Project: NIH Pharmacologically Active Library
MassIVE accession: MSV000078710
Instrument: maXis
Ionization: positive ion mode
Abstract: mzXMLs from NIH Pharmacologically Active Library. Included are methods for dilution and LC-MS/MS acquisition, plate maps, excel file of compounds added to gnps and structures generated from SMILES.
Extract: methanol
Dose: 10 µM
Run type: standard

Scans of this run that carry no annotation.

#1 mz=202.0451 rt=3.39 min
ProductMz	abundance
56.957	0.02
105.867	0.02
111.910	0.02
117.059	0.02
139.055	0.09
141.065	0.02
155.076	0.02
166.065	0.19
167.073	1.00
168.077	0.12

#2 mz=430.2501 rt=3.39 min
ProductMz	abundance
99.045	0.23
102.093	0.19
115.039	0.18
123.117	0.20
159.063	0.70
176.089	0.25
215.262	0.15
216.123	1.00
242.141	0.22
309.092	0.15

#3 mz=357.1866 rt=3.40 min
ProductMz	abundance
105.074	0.21
160.074	0.37
169.078	0.22
184.096	0.39
196.099	0.22
198.109	0.32
277.166	0.27
284.974	0.31
339.172	1.00
340.173	0.60

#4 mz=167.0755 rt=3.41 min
ProductMz	abundance
56.048	0.33
90.972	0.52
114.045	0.41
115.053	0.36
125.038	0.50
128.168	0.34
137.949	0.35
139.053	1.00
140.054	0.52
151.023	0.39

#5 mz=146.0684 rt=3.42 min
ProductMz	abundance
76.979	0.08
93.985	0.07
96.972	0.08
113.041	0.12
115.056	0.12
117.058	0.08
134.050	0.07
138.046	0.09
139.055	1.00
140.050	0.63

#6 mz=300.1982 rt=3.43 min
ProductMz	abundance
91.054	0.15
107.966	0.16
135.081	0.17
147.176	0.16
152.145	1.00
153.155	0.34
164.997	0.15
180.046	0.16
202.132	0.20
236.907	0.16

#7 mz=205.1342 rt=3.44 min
ProductMz	abundance
132.050	0.18
139.057	0.18
151.106	0.14
156.977	0.16
166.065	0.16
167.000	0.16
167.074	1.00
167.093	0.15
168.073	0.36
170.948	0.20

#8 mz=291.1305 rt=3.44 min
ProductMz	abundance
140.143	0.07
166.065	0.05
167.073	1.00
168.076	0.16
169.081	0.06
170.096	0.03
184.111	0.07
202.040	0.30
203.043	0.05
204.037	0.11

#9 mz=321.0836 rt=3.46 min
ProductMz	abundance
167.073	0.57
168.075	0.11
194.095	0.20
244.982	0.13
245.988	0.10
246.981	0.09
274.022	0.78
275.025	0.17
276.022	1.00
277.024	0.10

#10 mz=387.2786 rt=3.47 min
ProductMz	abundance
64.992	0.21
124.049	0.16
125.836	0.16
144.077	0.18
149.024	0.19
161.162	0.17
178.120	0.44
202.102	0.22
205.131	1.00
206.129	0.17

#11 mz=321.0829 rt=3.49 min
ProductMz	abundance
106.078	0.23
145.052	0.20
167.073	1.00
170.971	0.19
180.084	0.23
246.981	0.21
256.976	0.20
274.019	0.74
276.022	0.82
277.024	0.22

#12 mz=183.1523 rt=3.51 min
ProductMz	abundance
47.980	0.45
93.059	0.37
98.940	0.31
98.956	0.34
98.985	1.00
102.093	0.37
115.963	0.46
127.017	0.48
141.062	0.35
142.904	0.30

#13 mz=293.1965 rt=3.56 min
ProductMz	abundance
114.093	0.40
140.146	0.25
167.072	1.00
168.078	0.40
170.090	0.30
194.082	0.36
202.037	0.31
206.900	0.25
212.102	0.54
230.100	0.66

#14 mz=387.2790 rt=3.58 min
ProductMz	abundance
178.120	0.26
179.122	0.02
196.133	0.02
205.092	0.01
205.131	1.00
206.134	0.11
207.134	0.02

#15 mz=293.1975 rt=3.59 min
ProductMz	abundance
134.039	0.39
138.125	0.57
167.073	0.70
184.112	0.43
194.088	0.97
202.048	0.38
212.089	1.00
213.918	0.44
230.104	0.73
235.168	0.43

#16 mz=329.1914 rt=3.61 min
ProductMz	abundance
91.054	0.12
106.063	0.10
107.046	0.08
134.062	0.26
144.044	0.14
158.926	0.08
162.055	1.00
190.082	0.17
207.108	0.11
294.146	0.11

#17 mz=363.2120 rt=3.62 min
ProductMz	abundance
84.110	0.07
91.055	0.31
92.058	0.08
98.990	0.07
105.073	0.12
132.080	0.28
156.137	1.00
183.149	0.44
184.146	0.09
353.409	0.07

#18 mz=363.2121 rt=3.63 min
ProductMz	abundance
73.053	0.14
91.055	0.41
131.927	0.16
132.079	0.18
156.138	0.93
174.128	0.26
176.028	0.14
183.148	1.00
184.151	0.19
363.207	0.80

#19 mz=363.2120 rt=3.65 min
ProductMz	abundance
91.056	0.23
98.992	0.16
100.968	0.15
138.125	0.15
156.139	0.71
183.148	1.00
202.107	0.34
223.040	0.14
250.160	0.16
363.207	0.29

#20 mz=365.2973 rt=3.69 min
ProductMz	abundance
154.123	0.13
156.137	1.00
157.146	0.13
168.002	0.13
183.149	0.64
184.152	0.34
184.207	0.15
185.121	0.12
205.135	0.21
271.092	0.12

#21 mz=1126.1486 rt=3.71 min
ProductMz	abundance
138.898	0.17
178.121	0.33
205.130	1.00
206.132	0.18
347.181	0.16
487.472	0.25
606.981	0.17
689.607	0.18
720.014	0.17
834.260	0.19

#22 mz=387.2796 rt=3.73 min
ProductMz	abundance
178.120	0.24
179.124	0.03
205.131	1.00
206.134	0.10
207.136	0.02

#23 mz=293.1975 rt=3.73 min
ProductMz	abundance
139.042	0.20
171.070	0.33
176.062	0.17
194.087	0.53
212.095	0.80
213.101	0.18
214.097	0.17
230.107	1.00
231.109	0.20
248.114	0.34

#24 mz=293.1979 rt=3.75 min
ProductMz	abundance
111.072	0.28
114.092	0.83
139.041	0.41
167.074	0.53
193.115	0.31
194.085	1.00
202.110	0.29
202.130	0.47
212.096	0.70
230.109	0.79

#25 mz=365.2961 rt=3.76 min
ProductMz	abundance
156.138	0.48
157.145	0.13
167.082	0.14
178.118	0.13
181.121	0.13
183.146	1.00
184.149	0.14
185.156	0.13
230.071	0.12
240.891	0.13

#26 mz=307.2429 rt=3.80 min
ProductMz	abundance
81.908	0.05
92.048	0.07
100.112	0.06
120.045	1.00
121.049	0.24
142.158	0.06
167.073	0.06
168.079	0.06
170.190	0.14
178.086	0.25

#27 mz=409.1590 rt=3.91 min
ProductMz	abundance
153.074	0.61
207.043	0.58
208.059	1.00
220.046	0.99
232.055	0.71
239.062	0.59
260.044	0.59
279.120	0.72
334.086	0.88
336.071	0.70

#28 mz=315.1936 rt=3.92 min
ProductMz	abundance
154.065	0.46
155.072	0.18
167.075	0.39
170.096	0.23
182.096	0.34
183.100	0.18
192.077	0.43
193.089	0.33
208.111	1.00
258.132	0.19

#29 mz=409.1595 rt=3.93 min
ProductMz	abundance
163.032	0.39
165.011	0.56
170.058	0.40
206.036	0.73
208.061	1.00
220.050	0.44
238.069	0.39
260.019	0.39
286.031	0.61
288.027	0.49

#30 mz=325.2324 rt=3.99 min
ProductMz	abundance
91.054	1.00
92.062	0.14
105.075	0.16
120.079	0.12
145.121	0.12
147.065	0.13
148.112	0.20
167.090	0.12
184.015	0.12
233.166	0.54

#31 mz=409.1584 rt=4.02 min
ProductMz	abundance
165.009	0.42
170.060	0.41
206.035	0.64
207.037	0.27
208.059	1.00
220.049	0.30
232.052	0.36
240.101	0.34
248.045	0.36
334.082	0.27

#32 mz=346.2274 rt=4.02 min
ProductMz	abundance
74.948	0.14
116.073	0.32
117.073	0.12
158.122	0.23
174.073	0.38
191.977	0.12
217.085	0.13
230.107	0.12
230.138	1.00
270.031	0.12

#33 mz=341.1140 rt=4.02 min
ProductMz	abundance
102.041	0.49
137.015	0.49
139.014	0.50
144.080	0.54
161.014	0.54
177.013	0.49
181.069	0.91
189.021	0.96
191.017	1.00
224.085	0.52

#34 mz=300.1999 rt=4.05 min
ProductMz	abundance
91.055	1.00
92.060	0.46
115.097	0.23
116.105	0.40
118.080	0.21
139.081	0.24
158.928	0.20
178.126	0.22
208.139	0.27
256.138	0.25

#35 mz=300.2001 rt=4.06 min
ProductMz	abundance
51.050	0.20
91.054	1.00
106.989	0.21
107.049	0.43
116.108	0.29
147.998	0.20
151.069	0.18
158.102	0.20
168.103	0.18
178.122	0.32

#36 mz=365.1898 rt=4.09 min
ProductMz	abundance
91.026	0.08
101.950	0.08
102.092	0.09
144.019	1.00
176.039	0.09
185.079	0.14
185.799	0.08
203.090	0.34
215.937	0.10
220.090	0.08

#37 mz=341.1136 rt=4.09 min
ProductMz	abundance
102.045	0.37
121.053	0.69
129.037	0.25
137.014	0.30
144.058	0.27
157.988	0.73
163.099	1.00
177.011	0.44
179.020	0.22
189.021	0.49

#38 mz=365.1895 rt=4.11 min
ProductMz	abundance
77.067	0.22
144.018	1.00
146.024	0.24
146.048	0.26
185.084	0.27
185.118	0.26
186.113	0.22
194.165	0.23
203.096	0.56
306.120	0.32

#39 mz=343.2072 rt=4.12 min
ProductMz	abundance
121.052	0.87
139.061	0.53
157.989	1.00
163.097	0.55
164.106	0.56
189.019	0.36
200.035	0.79
207.069	0.38
242.077	0.51
284.126	0.55

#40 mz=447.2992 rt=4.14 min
ProductMz	abundance
107.087	0.98
155.977	0.89
195.919	0.80
224.061	0.78
250.912	1.00
281.877	0.82
295.080	0.73
341.236	0.93
358.207	0.82
445.305	0.84

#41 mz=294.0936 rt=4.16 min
ProductMz	abundance
64.963	0.20
116.062	0.21
149.016	1.00
150.016	0.35
151.012	0.34
156.077	0.23
164.025	0.20
184.075	0.20
220.050	0.54
222.051	0.25

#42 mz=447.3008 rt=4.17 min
ProductMz	abundance
127.968	0.85
184.080	0.70
186.102	0.67
191.101	0.74
247.162	0.91
345.244	0.74
389.223	0.89
390.866	0.98
445.273	1.00
445.306	0.93

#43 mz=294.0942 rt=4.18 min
ProductMz	abundance
115.050	0.28
141.066	0.22
142.075	0.20
149.014	1.00
150.024	0.44
151.012	0.53
164.027	0.26
184.076	0.36
220.052	0.57
222.054	0.31

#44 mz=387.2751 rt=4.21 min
ProductMz	abundance
114.096	0.58
158.084	0.53
159.004	0.38
205.130	1.00
206.137	0.85
207.097	0.40
235.131	0.47
239.029	0.40
287.154	0.51
352.082	0.40

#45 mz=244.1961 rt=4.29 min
ProductMz	abundance
95.080	0.35
128.053	0.29
129.058	1.00
130.062	0.53
131.070	0.34
132.044	0.89
133.066	0.32
145.053	0.73
146.058	0.35
161.044	0.53

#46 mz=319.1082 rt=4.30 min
ProductMz	abundance
161.081	0.33
211.044	1.00
214.040	0.56
238.068	0.36
239.079	0.87
241.064	0.36
246.011	0.47
246.165	0.33
247.018	0.46
273.118	0.33

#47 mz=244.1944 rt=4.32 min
ProductMz	abundance
97.105	0.27
121.104	0.28
126.858	0.30
129.059	1.00
130.063	0.26
132.044	0.85
137.121	0.25
145.049	0.31
161.049	0.41
186.899	0.28

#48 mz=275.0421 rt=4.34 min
ProductMz	abundance
115.050	0.17
123.003	0.40
129.069	0.29
132.955	0.27
158.975	1.00
159.986	0.27
160.973	1.00
198.926	0.18
210.887	0.27
233.039	0.22

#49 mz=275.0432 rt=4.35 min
ProductMz	abundance
79.903	0.17
123.006	0.19
124.003	0.18
129.024	0.15
130.068	0.15
138.019	0.15
158.976	1.00
160.973	0.19
173.007	0.14
186.929	0.17

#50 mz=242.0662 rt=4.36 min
ProductMz	abundance
61.919	0.18
102.045	0.22
105.057	0.56
128.056	0.20
129.058	1.00
130.057	0.18
130.827	0.27
132.043	0.39
146.065	0.21
182.103	0.18

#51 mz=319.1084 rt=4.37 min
ProductMz	abundance
198.032	0.35
206.100	0.33
211.043	0.66
213.037	0.39
214.042	1.00
215.047	0.50
216.034	0.53
233.001	0.46
239.072	0.74
246.014	0.32

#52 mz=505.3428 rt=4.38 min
ProductMz	abundance
105.068	0.12
181.086	0.10
206.937	0.10
319.778	0.13
327.952	0.12
390.193	0.15
439.202	0.11
470.847	0.11
474.573	0.12
505.336	1.00

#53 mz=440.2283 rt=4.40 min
ProductMz	abundance
93.858	0.10
98.099	0.06
122.097	0.15
124.109	0.06
139.123	0.42
167.015	0.07
167.118	1.00
178.132	0.15
232.101	0.06
410.220	0.08

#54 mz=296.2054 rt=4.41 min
ProductMz	abundance
74.898	0.17
86.944	0.17
152.063	0.37
165.070	0.56
166.079	0.43
167.086	1.00
168.089	0.26
178.076	0.52
195.082	0.76
237.133	0.21

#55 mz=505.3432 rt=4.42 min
ProductMz	abundance
133.988	0.89
142.938	0.74
151.111	0.77
243.207	1.00
287.039	0.75
300.057	0.77
315.185	0.86
316.090	0.84
330.892	0.74
337.119	0.79

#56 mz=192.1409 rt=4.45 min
ProductMz	abundance
46.963	0.26
91.054	0.98
100.082	0.28
107.070	0.27
118.064	0.36
119.049	1.00
134.941	0.24
143.019	0.29
155.974	0.26
179.952	0.28

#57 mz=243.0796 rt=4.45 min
ProductMz	abundance
68.893	0.22
138.125	0.21
140.058	0.21
141.071	1.00
142.071	0.25
142.161	0.22
151.062	0.33
158.051	0.27
170.064	0.22
206.107	0.23

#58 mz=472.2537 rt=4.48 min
ProductMz	abundance
112.109	0.23
138.125	0.27
167.112	0.20
199.144	1.00
200.148	0.30
208.078	0.20
250.181	0.21
266.150	0.23
312.166	0.21
336.944	0.20

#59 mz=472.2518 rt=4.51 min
ProductMz	abundance
67.070	0.23
69.063	0.31
98.104	0.25
139.069	0.33
140.129	0.28
199.144	1.00
199.172	0.23
200.147	0.23
216.127	0.25
331.711	0.27

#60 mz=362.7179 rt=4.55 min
ProductMz	abundance
140.107	0.87
158.061	0.64
211.100	0.73
239.146	0.69
252.140	0.66
257.119	0.82
258.171	0.66
285.111	0.65
311.166	0.79
356.186	1.00

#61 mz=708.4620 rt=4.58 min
ProductMz	abundance
102.866	0.64
158.091	0.60
301.144	0.68
359.907	0.58
403.295	0.58
418.125	0.68
420.285	1.00
445.997	0.63
505.326	0.67
646.490	0.59

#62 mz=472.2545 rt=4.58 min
ProductMz	abundance
111.107	0.07
112.109	0.15
127.123	0.10
138.114	0.10
139.121	0.10
140.133	0.14
167.118	0.27
170.122	0.10
199.143	1.00
200.144	0.19

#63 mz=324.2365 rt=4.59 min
ProductMz	abundance
100.111	0.63
102.129	0.62
127.060	0.54
141.081	0.52
152.066	0.62
167.085	0.51
178.080	0.79
179.085	1.00
195.081	0.75
224.121	0.72

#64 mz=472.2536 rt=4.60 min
ProductMz	abundance
107.977	0.22
139.122	0.27
149.072	0.16
157.112	0.16
157.946	0.19
167.119	0.21
199.141	1.00
250.178	0.19
327.371	0.18
341.265	0.18

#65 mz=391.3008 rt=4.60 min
ProductMz	abundance
91.054	0.25
100.076	1.00
133.065	0.57
144.951	0.23
149.022	0.22
221.867	0.21
245.070	0.23
261.086	0.21
286.224	0.35
287.221	0.24

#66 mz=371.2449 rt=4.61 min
ProductMz	abundance
145.015	0.19
147.110	0.14
160.884	0.14
167.002	0.14
173.062	0.15
197.907	0.23
200.999	0.15
285.890	0.14
329.190	0.35
371.243	1.00

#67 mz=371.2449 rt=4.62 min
ProductMz	abundance
157.989	0.52
159.066	0.66
171.078	0.69
172.994	0.51
174.960	0.64
182.939	0.49
205.130	0.55
266.143	0.57
284.140	0.51
329.195	1.00

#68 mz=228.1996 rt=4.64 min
ProductMz	abundance
128.060	0.38
147.116	0.24
156.081	0.82
156.967	0.29
157.083	0.23
170.094	0.74
171.102	1.00
171.914	0.26
172.107	0.29
184.112	0.24

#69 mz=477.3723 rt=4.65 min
ProductMz	abundance
112.921	0.14
165.803	0.15
235.146	0.14
237.082	0.16
250.124	0.13
250.175	1.00
250.219	0.15
251.182	0.42
355.072	0.13
475.258	0.13

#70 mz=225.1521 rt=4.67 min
ProductMz	abundance
70.890	0.43
116.157	0.40
120.948	0.37
126.032	0.45
149.100	0.44
171.106	1.00
177.087	0.45
182.096	0.37
195.099	1.00
210.118	0.63

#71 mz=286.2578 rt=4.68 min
ProductMz	abundance
117.071	0.21
128.063	0.12
129.072	0.32
131.087	1.00
143.088	0.27
145.103	0.14
159.117	0.15
173.132	0.98
174.132	0.16
185.133	0.20

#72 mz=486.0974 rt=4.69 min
ProductMz	abundance
155.942	0.30
160.040	1.00
195.995	0.84
217.038	0.36
238.006	0.39
280.029	0.55
281.026	0.39
322.029	0.35
336.056	0.30
339.996	0.45

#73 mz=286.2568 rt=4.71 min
ProductMz	abundance
91.055	0.12
128.060	0.21
129.073	0.18
131.086	1.00
132.089	0.15
143.087	0.17
144.091	0.15
159.118	0.16
173.132	0.64
174.137	0.11

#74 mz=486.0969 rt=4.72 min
ProductMz	abundance
114.037	0.17
160.042	0.27
195.902	0.12
195.997	1.00
197.003	0.14
197.993	0.18
238.009	0.24
263.161	0.12
279.023	0.15
296.979	0.14

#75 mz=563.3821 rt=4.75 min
ProductMz	abundance
101.125	0.39
149.021	0.34
168.970	0.31
272.814	0.29
274.154	0.28
349.171	0.28
370.216	0.37
453.167	0.26
561.361	0.61
563.375	1.00

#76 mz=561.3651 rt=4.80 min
ProductMz	abundance
90.974	0.70
138.959	0.69
215.899	1.00
228.088	0.85
239.025	0.75
263.122	0.64
310.167	0.64
349.204	0.66
407.824	0.75
524.955	0.70

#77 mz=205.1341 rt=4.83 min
ProductMz	abundance
105.034	1.00
111.061	0.46
119.083	0.42
124.003	0.38
128.051	0.41
133.013	0.39
137.062	0.44
138.029	0.52
140.028	0.44
149.016	0.55

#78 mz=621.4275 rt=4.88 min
ProductMz	abundance
197.119	0.81
226.900	0.89
251.180	0.81
263.084	0.97
281.920	0.86
343.416	1.00
462.438	0.88
490.566	0.93
560.359	0.82
567.334	0.84

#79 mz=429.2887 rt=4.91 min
ProductMz	abundance
147.120	0.71
147.149	0.74
175.004	0.85
177.897	0.73
212.923	0.74
301.162	0.74
324.207	0.70
327.094	0.67
387.233	1.00
414.349	0.70

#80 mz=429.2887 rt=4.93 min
ProductMz	abundance
161.997	0.74
181.097	0.68
211.040	0.63
215.122	0.72
230.875	0.69
254.167	0.78
267.968	0.69
343.187	0.66
383.036	0.63
387.234	1.00

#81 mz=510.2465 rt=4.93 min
ProductMz	abundance
107.048	0.41
111.864	0.44
115.056	0.50
121.027	0.39
134.096	0.49
141.070	0.69
168.831	0.41
196.803	0.40
203.925	0.41
268.170	1.00

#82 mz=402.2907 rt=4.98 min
ProductMz	abundance
102.055	0.56
103.086	0.16
133.974	0.15
158.117	0.21
172.130	0.46
173.138	0.26
174.074	0.40
230.134	0.66
285.732	0.16
286.200	1.00

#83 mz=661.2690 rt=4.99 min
ProductMz	abundance
133.028	0.33
134.052	0.16
135.119	0.17
147.048	0.15
186.071	0.14
189.089	1.00
190.093	0.55
191.101	0.14
439.206	0.16
448.143	0.40

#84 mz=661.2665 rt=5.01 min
ProductMz	abundance
111.078	0.21
125.060	0.21
133.026	0.30
177.091	0.23
189.090	1.00
267.090	0.25
327.087	0.22
444.070	0.20
448.132	0.37
551.283	0.24

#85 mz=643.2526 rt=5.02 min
ProductMz	abundance
143.074	0.19
181.038	0.17
189.089	1.00
190.090	0.20
191.107	0.19
254.103	0.16
299.017	0.23
299.170	0.25
355.706	0.17
407.326	0.21

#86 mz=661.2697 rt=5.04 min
ProductMz	abundance
133.025	0.42
143.071	0.32
147.040	0.34
189.019	0.33
189.090	1.00
250.994	0.34
257.034	0.37
291.851	0.31
380.457	0.36
607.388	0.32

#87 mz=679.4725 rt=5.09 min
ProductMz	abundance
166.083	0.07
255.065	0.05
266.894	0.05
278.186	0.05
282.023	0.05
307.170	0.07
371.247	0.05
398.183	0.05
470.985	0.05
679.463	1.00

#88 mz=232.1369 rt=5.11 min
ProductMz	abundance
105.071	0.06
160.076	0.33
161.074	0.08
175.097	0.20
176.070	0.06
176.100	0.05
188.071	1.00
189.072	0.10
203.093	0.20
204.100	0.08

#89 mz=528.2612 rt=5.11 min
ProductMz	abundance
107.087	0.22
135.081	0.15
139.079	0.21
191.142	0.17
195.139	0.15
292.111	1.00
293.118	0.20
294.108	0.15
335.230	0.26
482.235	0.16

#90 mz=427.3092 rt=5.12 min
ProductMz	abundance
113.063	0.10
133.061	0.11
171.101	0.08
205.032	0.09
212.050	0.08
221.041	0.09
225.146	1.00
226.147	0.21
227.056	0.08
278.097	0.09

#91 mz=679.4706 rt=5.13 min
ProductMz	abundance
99.043	0.67
163.141	0.77
245.138	0.62
256.048	0.60
317.178	0.63
343.045	0.92
363.059	0.78
399.022	1.00
417.027	0.67
619.361	0.66

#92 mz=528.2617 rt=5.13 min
ProductMz	abundance
137.093	0.22
192.015	0.25
195.135	0.25
279.186	0.20
292.112	1.00
294.107	0.34
323.044	0.22
335.228	0.35
454.201	0.26
482.232	0.18

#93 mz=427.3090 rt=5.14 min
ProductMz	abundance
119.090	0.39
123.073	0.41
145.111	0.39
191.142	0.39
225.146	1.00
273.186	0.43
323.049	0.56
344.054	0.40
352.033	0.53
353.019	0.85

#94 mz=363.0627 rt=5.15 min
ProductMz	abundance
131.030	0.26
158.021	0.15
202.034	0.20
213.027	0.78
267.053	0.13
295.049	0.24
299.061	0.17
323.045	0.18
343.050	1.00
344.053	0.13

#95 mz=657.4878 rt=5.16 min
ProductMz	abundance
182.028	0.20
216.063	0.28
219.138	0.21
249.099	0.21
305.137	0.22
311.128	0.20
322.038	0.18
342.052	0.22
433.218	1.00
434.227	0.44

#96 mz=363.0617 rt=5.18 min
ProductMz	abundance
55.058	0.15
131.030	0.13
143.031	0.17
148.039	0.15
184.077	0.16
199.077	0.16
213.027	0.26
226.034	0.15
343.049	1.00
344.046	0.19

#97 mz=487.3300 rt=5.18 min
ProductMz	abundance
198.992	0.69
287.805	0.64
289.080	0.79
321.271	0.72
355.177	0.61
371.754	0.61
421.282	0.86
427.255	0.61
445.263	1.00
453.286	0.65

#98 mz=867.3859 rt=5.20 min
ProductMz	abundance
117.029	0.04
178.057	0.05
310.242	0.04
315.974	0.04
331.055	0.04
431.974	0.04
452.312	0.04
453.167	1.00
454.173	0.32
455.167	0.13

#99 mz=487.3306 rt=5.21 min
ProductMz	abundance
174.140	0.13
214.051	0.14
255.142	0.13
314.367	0.14
362.855	0.13
366.028	0.15
389.290	0.17
445.280	0.21
446.280	0.19
487.326	1.00

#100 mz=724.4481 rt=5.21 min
ProductMz	abundance
159.079	0.03
234.917	0.02
310.922	0.02
375.185	0.02
436.944	0.02
437.194	1.00
438.197	0.29
439.200	0.12
474.942	0.02
535.810	0.02

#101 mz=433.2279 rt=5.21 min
ProductMz	abundance
119.085	1.00
120.026	0.37
120.092	0.34
125.060	0.34
135.082	0.31
138.029	0.34
155.006	0.46
168.017	0.34
169.043	0.37
245.279	0.31

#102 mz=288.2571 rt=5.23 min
ProductMz	abundance
98.010	0.58
98.976	0.42
106.085	1.00
135.038	0.43
150.999	0.47
161.896	0.43
164.104	0.43
167.072	0.42
187.918	0.45
228.206	0.75

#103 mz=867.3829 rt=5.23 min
ProductMz	abundance
95.997	0.12
294.188	0.12
310.732	0.12
344.217	0.11
453.166	1.00
454.109	0.12
454.166	0.30
455.177	0.24
456.161	0.15
555.963	0.13

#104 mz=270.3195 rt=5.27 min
ProductMz	abundance
73.082	0.06
107.087	0.06
126.028	0.07
147.998	0.06
156.177	0.18
158.191	1.00
159.189	0.15
189.060	0.06
198.947	0.06
214.087	0.06

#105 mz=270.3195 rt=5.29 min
ProductMz	abundance
63.998	0.38
107.077	0.41
108.084	0.61
131.088	0.48
135.128	0.42
153.102	0.47
156.175	0.48
157.047	0.46
158.192	1.00
180.059	0.44

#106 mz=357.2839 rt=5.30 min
ProductMz	abundance
84.919	0.31
107.090	0.31
117.090	0.31
119.086	1.00
135.120	0.56
159.123	0.37
194.129	0.30
215.182	0.36
247.173	0.34
258.231	0.31

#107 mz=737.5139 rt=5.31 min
ProductMz	abundance
251.095	0.92
338.905	0.92
395.436	0.96
433.117	0.90
454.974	1.00
488.778	1.00
637.708	0.92
669.621	0.88
694.130	0.88
695.463	0.98

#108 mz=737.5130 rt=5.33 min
ProductMz	abundance
131.089	0.39
297.859	0.39
391.145	0.46
437.191	1.00
567.822	0.39
591.715	0.50
598.615	0.39
617.351	0.37
709.934	0.43
735.487	0.41

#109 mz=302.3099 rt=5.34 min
ProductMz	abundance
163.925	0.20
182.062	0.20
224.128	0.24
231.138	0.20
240.271	0.20
254.286	1.00
255.284	0.22
266.282	0.32
284.292	0.28
297.052	0.20

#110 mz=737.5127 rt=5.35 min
ProductMz	abundance
129.986	0.06
248.158	0.08
331.207	0.06
361.192	0.07
437.191	0.29
438.192	0.10
501.064	0.06
712.789	0.06
727.106	0.06
737.504	1.00

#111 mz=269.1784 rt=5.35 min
ProductMz	abundance
98.987	0.61
106.068	0.59
107.089	0.68
109.103	0.54
125.093	0.82
137.096	1.00
149.128	0.59
196.105	0.58
224.943	0.56
239.962	0.56

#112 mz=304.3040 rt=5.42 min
ProductMz	abundance
91.054	0.44
92.059	0.27
132.889	0.23
145.066	0.22
165.079	0.27
174.124	0.24
195.958	0.23
212.237	1.00
213.240	0.37
302.272	0.21

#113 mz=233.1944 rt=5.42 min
ProductMz	abundance
115.050	0.24
133.098	0.24
144.056	0.26
147.086	0.26
149.866	0.26
161.094	0.26
203.148	0.28
216.270	0.24
217.157	1.00
218.183	0.32

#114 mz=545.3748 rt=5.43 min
ProductMz	abundance
173.036	0.12
275.980	0.12
278.714	0.11
291.898	0.15
333.391	0.12
357.412	0.12
396.489	0.13
456.138	0.12
504.322	0.13
545.373	1.00

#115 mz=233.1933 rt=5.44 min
ProductMz	abundance
53.049	0.26
119.090	0.24
131.085	0.27
143.083	0.36
161.096	0.28
187.114	0.42
217.160	1.00
218.124	0.24
218.162	0.33
233.192	0.52

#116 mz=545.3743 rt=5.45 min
ProductMz	abundance
107.973	0.83
225.149	0.95
259.173	0.74
265.086	0.88
314.868	1.00
413.256	0.90
432.234	0.79
442.469	0.74
451.009	0.74
503.210	0.91

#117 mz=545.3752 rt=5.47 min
ProductMz	abundance
180.027	0.10
193.087	0.09
234.103	0.10
328.153	0.09
352.422	0.12
395.974	0.09
454.885	0.09
503.313	0.10
504.313	0.12
545.367	1.00

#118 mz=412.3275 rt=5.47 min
ProductMz	abundance
68.099	0.13
102.046	0.13
119.084	0.20
133.064	1.00
134.069	0.22
173.083	0.12
175.023	0.15
303.203	0.13
320.260	0.21
359.134	0.12
